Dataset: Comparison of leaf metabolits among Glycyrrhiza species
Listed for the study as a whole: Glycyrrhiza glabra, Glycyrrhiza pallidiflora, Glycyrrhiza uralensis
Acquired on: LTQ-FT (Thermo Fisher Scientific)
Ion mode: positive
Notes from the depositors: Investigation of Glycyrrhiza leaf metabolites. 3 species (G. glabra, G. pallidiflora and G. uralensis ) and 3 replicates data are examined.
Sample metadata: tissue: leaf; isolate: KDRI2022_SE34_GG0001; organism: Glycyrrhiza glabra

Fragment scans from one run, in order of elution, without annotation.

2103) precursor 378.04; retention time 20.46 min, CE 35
309.97; 100.0

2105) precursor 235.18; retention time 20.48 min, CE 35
86.10; 100.0

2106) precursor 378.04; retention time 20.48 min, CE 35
309.99; 100.0

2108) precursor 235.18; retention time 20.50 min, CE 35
86.10; 100.0

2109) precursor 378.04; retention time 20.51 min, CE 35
309.95; 100.0

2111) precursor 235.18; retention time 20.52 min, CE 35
86.11; 100.0

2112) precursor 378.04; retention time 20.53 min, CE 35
309.99; 100.0

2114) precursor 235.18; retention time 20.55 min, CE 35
86.09; 100.0

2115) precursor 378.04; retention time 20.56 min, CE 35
309.96; 100.0

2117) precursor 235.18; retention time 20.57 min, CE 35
86.11; 100.0

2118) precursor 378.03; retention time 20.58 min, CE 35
309.98; 100.0

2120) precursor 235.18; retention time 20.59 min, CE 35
86.10; 100.0

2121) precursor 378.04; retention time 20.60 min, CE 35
309.94; 100.0

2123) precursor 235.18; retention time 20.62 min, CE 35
86.09; 100.0

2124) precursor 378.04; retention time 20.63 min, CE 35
309.98; 100.0

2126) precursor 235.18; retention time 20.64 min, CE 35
86.12; 100.0

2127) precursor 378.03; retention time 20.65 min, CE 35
309.99; 100.0

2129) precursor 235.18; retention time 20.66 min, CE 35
86.09; 100.0

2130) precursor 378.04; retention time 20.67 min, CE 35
309.97; 100.0

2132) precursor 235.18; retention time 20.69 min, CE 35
86.12; 100.0

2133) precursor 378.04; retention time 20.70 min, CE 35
309.96; 100.0

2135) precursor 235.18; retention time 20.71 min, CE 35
86.09; 100.0

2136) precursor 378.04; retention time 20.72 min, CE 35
309.99; 100.0

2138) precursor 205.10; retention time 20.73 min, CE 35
188.05; 100.0

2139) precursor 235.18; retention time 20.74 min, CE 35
86.09; 100.0

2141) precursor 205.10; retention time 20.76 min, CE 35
188.09; 100.0

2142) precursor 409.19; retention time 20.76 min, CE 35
146.05; 3.8 | 188.08; 36.8 | 205.05; 100.0

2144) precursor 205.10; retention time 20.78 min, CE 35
188.09; 100.0

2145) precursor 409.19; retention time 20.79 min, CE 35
146.09; 4.0 | 188.09; 37.7 | 205.09; 100.0

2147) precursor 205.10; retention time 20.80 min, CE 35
188.09; 100.0

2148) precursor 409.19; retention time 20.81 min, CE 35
146.13; 4.1 | 188.11; 37.6 | 205.07; 100.0

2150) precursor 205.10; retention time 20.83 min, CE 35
188.11; 100.0

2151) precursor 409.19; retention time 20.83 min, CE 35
146.17; 4.0 | 188.11; 37.4 | 205.06; 100.0

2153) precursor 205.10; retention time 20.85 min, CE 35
188.05; 100.0

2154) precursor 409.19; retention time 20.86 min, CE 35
146.13; 3.8 | 188.08; 37.4 | 205.09; 100.0

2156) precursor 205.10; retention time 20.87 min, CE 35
188.07; 100.0

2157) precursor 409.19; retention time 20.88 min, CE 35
146.16; 3.7 | 188.08; 34.9 | 205.11; 100.0

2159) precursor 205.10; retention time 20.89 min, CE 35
188.09; 100.0

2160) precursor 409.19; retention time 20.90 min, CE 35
146.08; 4.1 | 188.09; 37.3 | 205.07; 100.0

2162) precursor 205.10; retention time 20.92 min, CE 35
188.09; 100.0

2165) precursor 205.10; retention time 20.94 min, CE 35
188.11; 100.0

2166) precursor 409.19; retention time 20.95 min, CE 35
146.13; 4.4 | 188.11; 38.8 | 205.04; 100.0

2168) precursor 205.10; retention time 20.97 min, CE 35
188.08; 100.0

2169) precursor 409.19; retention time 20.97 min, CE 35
146.05; 3.9 | 188.16; 37.5 | 205.09; 100.0 | 233.08; 3.0

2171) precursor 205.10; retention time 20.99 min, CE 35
188.06; 100.0

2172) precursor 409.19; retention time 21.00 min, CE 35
146.16; 4.4 | 188.10; 41.7 | 199.04; 19.0 | 205.03; 100.0 | 215.11; 10.1 | 233.09; 22.3 | 246.99; 4.4 | 391.04; 11.2

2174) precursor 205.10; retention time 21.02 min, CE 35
188.07; 100.0

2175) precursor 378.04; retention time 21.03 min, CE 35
309.96; 100.0

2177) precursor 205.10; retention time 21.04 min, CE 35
188.10; 100.0

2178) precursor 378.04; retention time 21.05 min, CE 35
309.99; 100.0

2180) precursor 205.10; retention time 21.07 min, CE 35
188.09; 100.0

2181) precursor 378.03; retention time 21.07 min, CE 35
309.97; 100.0

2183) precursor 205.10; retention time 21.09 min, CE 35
188.08; 100.0

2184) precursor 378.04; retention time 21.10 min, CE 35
309.97; 100.0

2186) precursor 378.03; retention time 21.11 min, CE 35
309.96; 100.0

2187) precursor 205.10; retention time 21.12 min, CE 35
188.07; 100.0

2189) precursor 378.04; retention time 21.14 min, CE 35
309.99; 100.0

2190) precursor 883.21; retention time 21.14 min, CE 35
287.19; 22.9 | 407.11; 47.1 | 425.12; 48.1 | 427.04; 15.9 | 437.17; 17.0 | 449.21; 16.5 | 551.05; 19.1 | 575.00; 17.5 | 579.07; 38.4 | 593.03; 100.0 | 697.10; 14.6 | 713.15; 23.2 | 715.11; 22.4 | 730.97; 18.3

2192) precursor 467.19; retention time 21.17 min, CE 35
287.16; 9.8 | 305.15; 100.0

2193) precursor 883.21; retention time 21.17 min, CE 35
287.16; 19.4 | 407.19; 44.9 | 409.12; 17.7 | 425.04; 49.0 | 427.13; 18.1 | 449.17; 14.0 | 551.14; 18.8 | 575.08; 16.3 | 579.05; 38.2 | 592.96; 100.0 | 697.14; 13.2 | 713.06; 25.5 | 715.06; 22.7 | 731.11; 16.8

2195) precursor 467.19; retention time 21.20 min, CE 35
287.23; 10.4 | 305.14; 100.0

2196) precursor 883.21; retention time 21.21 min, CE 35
287.10; 20.9 | 407.22; 45.6 | 409.17; 17.6 | 425.14; 48.8 | 427.15; 18.1 | 437.11; 15.6 | 449.10; 14.1 | 551.08; 14.7 | 575.11; 17.1 | 579.00; 36.2 | 592.98; 100.0 | 713.15; 22.9 | 715.02; 23.9 | 731.06; 21.2

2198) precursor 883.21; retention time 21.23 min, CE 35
287.12; 23.1 | 407.18; 48.6 | 409.08; 17.5 | 425.07; 51.5 | 427.12; 19.5 | 437.10; 15.5 | 449.12; 15.5 | 551.15; 16.2 | 575.11; 15.2 | 579.00; 36.0 | 592.95; 100.0 | 713.04; 23.1 | 715.05; 24.2 | 731.05; 18.6

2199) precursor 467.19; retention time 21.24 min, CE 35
287.17; 11.1 | 305.16; 100.0

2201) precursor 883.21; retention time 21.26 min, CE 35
287.16; 21.0 | 407.18; 42.7 | 409.10; 16.3 | 425.14; 52.1 | 427.06; 16.4 | 449.15; 14.9 | 551.03; 15.7 | 575.07; 21.0 | 579.02; 30.9 | 592.96; 100.0 | 697.20; 16.8 | 713.15; 24.2 | 715.05; 20.5 | 730.99; 16.3

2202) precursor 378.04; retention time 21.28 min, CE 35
309.95; 100.0

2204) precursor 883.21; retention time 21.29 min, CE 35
287.14; 23.5 | 407.17; 42.9 | 413.07; 15.0 | 425.10; 54.8 | 427.04; 18.6 | 437.19; 16.0 | 449.10; 14.8 | 551.14; 17.0 | 575.04; 17.6 | 579.08; 36.0 | 592.94; 100.0 | 713.17; 25.8 | 715.07; 21.8 | 731.10; 20.9

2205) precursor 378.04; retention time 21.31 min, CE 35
310.00; 100.0

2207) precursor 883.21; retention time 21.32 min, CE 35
287.12; 21.1 | 407.17; 45.6 | 409.19; 18.6 | 425.13; 50.1 | 427.09; 17.8 | 437.16; 17.9 | 449.10; 18.4 | 551.03; 16.8 | 575.03; 20.2 | 579.07; 30.9 | 592.95; 100.0 | 713.18; 28.1 | 715.17; 23.2 | 731.00; 23.4

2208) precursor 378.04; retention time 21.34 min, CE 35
309.95; 100.0

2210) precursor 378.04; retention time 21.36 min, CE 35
309.99; 100.0

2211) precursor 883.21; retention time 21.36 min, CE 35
275.08; 16.6 | 287.16; 22.9 | 407.11; 44.3 | 409.09; 23.2 | 425.06; 63.7 | 427.10; 22.3 | 551.04; 17.2 | 575.09; 20.4 | 578.97; 32.2 | 592.94; 100.0 | 595.01; 20.5 | 713.12; 27.1 | 715.14; 29.7 | 731.09; 30.0

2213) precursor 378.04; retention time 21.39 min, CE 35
310.00; 100.0

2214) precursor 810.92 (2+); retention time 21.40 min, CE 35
649.29; 10.3 | 665.86; 7.9 | 666.52; 8.5 | 679.84; 27.7 | 680.48; 26.0 | 722.63; 13.0 | 736.59; 100.0 | 737.41; 10.7 | 787.89; 10.6 | 788.55; 12.1 | 793.19; 8.8 | 1065.49; 8.2 | 1164.49; 17.0 | 1165.58; 10.3

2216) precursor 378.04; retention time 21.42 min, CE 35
309.99; 100.0

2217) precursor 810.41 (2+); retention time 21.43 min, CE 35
649.19; 8.9 | 665.85; 10.0 | 679.86; 32.6 | 680.49; 22.4 | 722.42; 7.0 | 723.03; 7.1 | 736.58; 100.0 | 737.42; 10.1 | 788.12; 17.6 | 793.26; 8.5 | 1065.45; 6.8 | 1164.54; 17.1 | 1165.58; 9.7 | 1221.56; 7.3

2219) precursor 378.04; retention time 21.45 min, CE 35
309.95; 100.0

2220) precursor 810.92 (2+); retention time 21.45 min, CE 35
649.15; 10.7 | 666.09; 24.5 | 680.07; 77.8 | 680.93; 8.0 | 722.69; 20.0 | 727.87; 11.7 | 736.38; 100.0 | 737.02; 76.2 | 788.11; 29.9 | 793.19; 13.5 | 1065.47; 13.9 | 1164.51; 28.9 | 1165.55; 14.3 | 1221.59; 13.4

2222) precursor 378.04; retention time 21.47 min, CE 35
309.97; 100.0

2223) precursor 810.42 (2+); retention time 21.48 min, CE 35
649.19; 9.2 | 666.10; 19.2 | 680.12; 85.0 | 722.69; 24.1 | 727.67; 9.6 | 736.39; 100.0 | 737.00; 71.4 | 788.11; 34.0 | 793.01; 8.4 | 793.65; 11.2 | 1065.52; 14.3 | 1164.50; 28.1 | 1165.57; 16.7 | 1221.59; 12.4

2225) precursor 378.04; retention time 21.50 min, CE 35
309.94; 100.0

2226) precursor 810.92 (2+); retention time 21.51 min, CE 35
649.24; 5.2 | 665.85; 8.6 | 666.53; 6.6 | 679.80; 26.1 | 680.48; 28.6 | 722.63; 13.9 | 736.62; 100.0 | 737.52; 5.1 | 788.18; 19.2 | 793.21; 6.5 | 1065.47; 7.5 | 1164.55; 16.8 | 1165.57; 10.1 | 1221.53; 6.5

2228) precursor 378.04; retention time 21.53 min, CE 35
309.97; 100.0

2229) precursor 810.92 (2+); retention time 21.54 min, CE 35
665.85; 9.1 | 666.52; 6.4 | 679.80; 28.4 | 680.46; 25.6 | 722.63; 14.0 | 736.58; 100.0 | 737.47; 7.9 | 787.90; 9.6 | 788.51; 9.9 | 793.27; 8.4 | 1065.48; 7.9 | 1164.56; 17.5 | 1165.56; 9.0 | 1221.60; 7.0

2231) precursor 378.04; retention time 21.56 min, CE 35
309.97; 100.0

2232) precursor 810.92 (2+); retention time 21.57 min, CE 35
665.93; 14.1 | 679.81; 48.2 | 680.48; 42.8 | 722.36; 11.9 | 723.06; 13.0 | 736.35; 100.0 | 737.02; 71.4 | 787.86; 16.8 | 788.60; 15.6 | 793.31; 9.5 | 1065.44; 13.0 | 1164.55; 26.7 | 1165.60; 15.9 | 1221.58; 10.8

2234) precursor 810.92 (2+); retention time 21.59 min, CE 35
665.88; 13.2 | 666.50; 10.1 | 680.06; 80.6 | 722.62; 25.4 | 727.71; 9.4 | 736.37; 100.0 | 736.99; 67.1 | 788.07; 26.2 | 793.23; 12.0 | 801.68; 7.4 | 1065.48; 11.7 | 1164.57; 26.8 | 1165.59; 13.4 | 1221.56; 10.1

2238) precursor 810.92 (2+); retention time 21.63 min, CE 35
666.16; 26.7 | 680.11; 87.2 | 681.08; 10.1 | 722.40; 16.2 | 723.07; 13.5 | 736.37; 100.0 | 737.02; 87.4 | 787.91; 23.3 | 788.73; 14.4 | 793.13; 13.1 | 1065.53; 14.9 | 1164.51; 29.7 | 1165.58; 17.5 | 1221.67; 11.6

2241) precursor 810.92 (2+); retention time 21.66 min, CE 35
666.10; 13.7 | 679.82; 33.0 | 680.53; 25.5 | 722.60; 13.5 | 727.70; 4.4 | 736.58; 100.0 | 737.46; 7.8 | 787.91; 10.4 | 788.60; 10.2 | 793.23; 8.7 | 1065.46; 6.7 | 1164.53; 16.8 | 1165.55; 9.6 | 1221.58; 6.6

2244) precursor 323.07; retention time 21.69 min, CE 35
160.95; 11.3 | 185.04; 100.0 | 203.13; 59.2 | 305.16; 3.1

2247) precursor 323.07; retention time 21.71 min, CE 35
161.03; 11.2 | 185.02; 100.0 | 203.04; 61.2
